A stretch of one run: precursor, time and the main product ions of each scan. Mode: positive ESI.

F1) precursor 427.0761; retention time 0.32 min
91.891   46
98.975   119
124.991   36
143.002   72
158.997   150
170.997   322
177.007   48
185.013   103
189.007   101
194.996   43
201.007   103
219.018   185
237.029   68
261.028   999
262.032   99
279.039   764
280.043   41
307.034   65
321.049   252
322.053   34
427.076   42

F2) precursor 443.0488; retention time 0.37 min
91.891   33
132.958   38
173.962   38
174.969   223
186.969   78
198.969   223
210.969   147
216.980   49
228.979   56
233.982   50
234.990   98
277.001   999
278.004   112
289.001   68
295.011   57
337.022   129
397.043   118

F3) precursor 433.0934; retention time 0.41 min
54.009   41
90.055   90
91.890   87
91.893   115
104.980   48
112.863   53
121.156   47
175.048   58
177.014   63
202.065   55
240.788   56
267.046   67
277.002   61
277.121   55
285.043   80
365.106   999
366.109   207
387.696   57

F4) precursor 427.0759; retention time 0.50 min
72.094   31
98.975   85
137.884   31
143.001   51
158.997   70
170.997   224
177.007   53
185.012   82
189.007   68
194.997   51
201.007   77
219.018   126
228.028   34
261.029   999
262.032   90
279.039   692
280.043   83
307.034   58
321.050   350
352.847   41
374.729   35
427.076   44

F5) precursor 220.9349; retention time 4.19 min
58.066   159
87.044   34
90.977   999
91.891   78
119.049   201
135.044   50
139.963   38
148.076   36
163.039   64
175.929   35
178.123   176
203.107   30

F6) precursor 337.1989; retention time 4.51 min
55.952   60
61.017   69
75.045   60
80.948   164
81.070   74
90.977   115
96.870   69
109.101   88
121.101   164
123.041   64
123.080   73
135.117   98
191.179   216
192.183   93
209.190   206
227.201   108
282.245   73
307.900   72
337.199   999

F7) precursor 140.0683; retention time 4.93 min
56.943   31
72.937   66
73.040   18
74.097   540
75.100   31
90.948   33
111.968   25
113.964   286
114.089   34
116.972   28
131.974   40
140.068   999

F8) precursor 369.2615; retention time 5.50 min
57.934   69
59.897   58
83.956   65
89.060   82
89.944   66
90.977   64
95.086   100
100.129   81
133.051   82
172.221   71
324.327   108
335.294   77
369.261   999

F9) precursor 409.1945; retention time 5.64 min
57.070   47
80.948   188
82.945   40
89.060   105
90.977   178
91.892   57
97.065   44
109.101   42
149.024   131
158.965   43
173.200   43
191.154   204
213.987   43
216.923   82
232.913   53
262.971   45
263.139   65
281.152   44
284.755   41
319.201   55
341.207   999
342.210   161

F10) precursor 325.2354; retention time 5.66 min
55.070   19
59.050   28
61.029   24
69.070   24
72.040   21
73.029   31
77.904   20
80.948   54
81.070   31
85.028   36
91.039   70
95.086   22
97.029   36
97.065   22
127.039   28
135.023   23
145.050   25
186.222   29
199.157   21
209.118   22
218.911   21
325.235   999

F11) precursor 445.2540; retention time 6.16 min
89.060   53
90.977   384
377.267   999
378.270   276

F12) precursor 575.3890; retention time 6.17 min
53.071   47
54.915   52
55.022   44
55.957   40
90.977   674
91.890   89
91.892   114
98.983   56
104.107   89
108.005   48
193.916   61
209.081   83
257.083   64
281.066   145
361.086   59
458.990   65
499.863   60
507.402   999
508.406   393

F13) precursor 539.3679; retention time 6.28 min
89.060   56
133.086   48
191.118   38
219.113   40
245.165   152
246.168   77
261.159   35
265.119   35
265.192   99
289.155   66
290.139   70
293.186   61
317.150   327
318.153   92
321.181   999
322.184   169
335.161   127
336.163   42
339.192   46
395.255   342
396.258   90
403.295   37

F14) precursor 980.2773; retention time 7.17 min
73.047   568
91.057   897
149.045   419
167.056   512
221.085   439
225.043   403
227.023   60
239.095   527
281.051   206
282.051   82
285.010   121
295.104   56
299.062   999
300.062   142
301.060   85
326.963   57
341.019   72
355.070   239
359.029   214
429.089   110
778.172   56
778.390   58

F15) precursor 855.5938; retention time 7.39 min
91.892   142
310.144   532
311.148   130
328.154   236
338.139   883
339.142   157
340.154   152
356.150   687
357.153   132
374.160   155
384.145   725
385.148   191
402.155   999
403.159   239
420.165   213
430.149   175
440.206   160
448.160   503
449.162   130
458.217   250
504.224   175
514.279   147

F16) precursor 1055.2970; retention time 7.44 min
73.047   550
91.057   999
91.891   207
92.061   75
149.045   417
167.056   509
221.084   327
222.084   71
225.043   405
239.095   529
240.095   101
281.051   128
285.011   201
299.062   652
300.063   107
301.059   100
355.070   545
356.072   107
357.069   89
359.029   177
429.089   83
552.345   74

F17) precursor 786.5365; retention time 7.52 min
181.050   153
213.091   278
227.070   189
241.086   782
243.102   156
259.097   216
269.081   999
270.084   163
271.097   168
287.092   444
289.107   137
315.087   601
315.159   147
333.097   631
343.154   241
351.108   204
361.092   180
371.149   188
379.103   336
389.160   270
435.165   127
445.222   241

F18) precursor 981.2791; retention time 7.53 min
73.047   730
91.057   983
149.045   535
167.056   683
221.085   469
222.084   80
225.043   497
226.043   75
227.022   89
239.095   668
240.095   115
281.051   251
285.010   166
299.062   999
300.062   267
301.058   102
355.070   331
356.070   96
357.067   73
359.029   365
360.028   117
429.089   104

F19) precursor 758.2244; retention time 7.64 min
73.047   681
91.057   817
149.045   523
167.056   544
184.074   155
221.085   307
225.043   252
227.022   72
239.095   402
281.051   268
282.052   56
283.031   58
285.010   100
286.010   49
299.062   999
300.062   200
301.059   55
344.977   125
355.071   110
359.029   240
360.029   54
415.036   51

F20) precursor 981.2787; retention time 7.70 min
73.047   694
91.057   999
149.045   556
167.056   658
221.084   469
225.043   497
226.043   79
227.023   98
239.095   602
240.096   108
281.051   282
285.010   181
299.062   908
300.062   250
301.058   104
341.018   83
344.976   73
355.070   283
356.071   119
359.029   314
360.029   71
429.088   97

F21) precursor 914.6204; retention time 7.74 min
207.065   195
219.065   216
267.102   248
275.128   282
295.097   689
297.112   220
313.107   343
315.123   198
323.092   518
325.107   191
341.102   736
343.118   219
359.113   357
369.098   323
387.108   999
388.112   270
397.165   344
405.118   303
415.175   187
433.113   226
443.170   387
451.124   237

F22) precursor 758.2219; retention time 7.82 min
73.047   300
91.057   389
149.045   344
167.056   426
221.085   192
225.043   165
239.095   315
281.051   239
282.051   43
283.031   38
285.009   90
299.062   999
300.062   216
301.059   45
341.019   46
344.977   49
355.070   149
356.071   49
359.029   258
360.030   64
415.037   72
429.089   86

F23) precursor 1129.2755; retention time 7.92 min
73.047   631
91.057   999
91.893   130
149.045   417
167.056   692
221.084   780
222.085   122
225.043   565
227.022   150
239.095   892
240.096   178
281.051   138
285.009   207
286.010   101
295.103   169
299.062   915
300.062   215
355.070   681
356.070   217
359.029   481
360.029   96
429.088   167

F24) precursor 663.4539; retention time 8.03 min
55.029   39
57.070   633
147.117   101
251.047   36
327.078   368
328.082   66
383.141   582
384.145   118
439.203   821
440.207   257
495.266   999
496.270   410
551.328   239
552.332   129
607.392   89

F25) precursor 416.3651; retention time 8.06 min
57.070   37
150.068   180
151.076   999
152.079   107
162.827   31
174.122   36
177.091   115
191.107   210
205.122   60
416.365   269

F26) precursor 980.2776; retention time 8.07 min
73.047   572
91.057   935
149.045   469
167.056   539
221.084   373
225.043   452
226.043   50
227.022   102
239.095   549
240.095   92
281.051   250
282.051   55
285.010   173
295.103   86
299.062   999
300.063   187
341.018   78
344.977   96
355.070   313
356.070   58
359.029   339
429.089   84

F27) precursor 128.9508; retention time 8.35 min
77.999   126
86.007   64
86.956   43
87.004   999
88.953   247
96.009   75
106.963   51
111.968   50
113.964   676

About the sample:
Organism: Homo sapiens
Acquired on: Q Exactive
Material: human milk
